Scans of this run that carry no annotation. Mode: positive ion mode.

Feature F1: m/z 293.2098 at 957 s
strong (>30%): 161.0960 165.0546 179.1067 221.1174
medium (5-30%): 175.1119 203.1068
weak (<5%): 137.0597

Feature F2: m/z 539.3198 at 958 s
strong (>30%): 283.2826 539.3195
medium (5-30%): 282.2794 284.2855
weak (<5%): 165.9781 191.0000 225.0443 382.4245

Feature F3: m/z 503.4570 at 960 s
strong (>30%): 123.1164 430.3681
medium (5-30%): 195.0039 299.0616 309.0725 364.3221 503.4590
weak (<5%): 162.0059 287.7213

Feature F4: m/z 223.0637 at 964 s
strong (>30%): 173.5028
medium (5-30%): 95.0598 115.7333 146.8365 153.3280 174.6395 209.0109

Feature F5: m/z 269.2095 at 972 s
strong (>30%): 226.0616 254.0564
medium (5-30%): 82.9936 189.1132

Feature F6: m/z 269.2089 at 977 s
strong (>30%): 173.5002 173.5196 226.0621 254.0571
medium (5-30%): 127.3544 159.6175 257.5425

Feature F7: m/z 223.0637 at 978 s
strong (>30%): 173.5110 209.0116
medium (5-30%): 83.0602 115.4454 117.8113 140.1190 150.7820

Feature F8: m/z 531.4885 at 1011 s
strong (>30%): 123.1164 458.3996
medium (5-30%): 392.3524 531.4883

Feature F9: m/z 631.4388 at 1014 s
strong (>30%): 631.4380
medium (5-30%): 173.5143 573.4343
weak (<5%): 81.8301 85.8513 173.4963 205.5130 316.8502

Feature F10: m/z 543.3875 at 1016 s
strong (>30%): 543.3875
medium (5-30%): 470.3998 485.3794
weak (<5%): 123.1163 126.8995 138.8988 211.8292 389.0107 414.7817

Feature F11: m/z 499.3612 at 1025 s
strong (>30%): 499.3614
medium (5-30%): 173.5058 441.3534
weak (<5%): 94.6968 172.2490 337.4011

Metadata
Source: Sorghum bicolor
Instrument: Orbitrap Fusion
Sample: strain: accession PI56; method: HSS T3 reversed-phase LC, positive ESI, Orbitrap Fusion; material: root
Title: Sorghum Root Metabolomics
Keywords: Sorghum, root, plant
Accession: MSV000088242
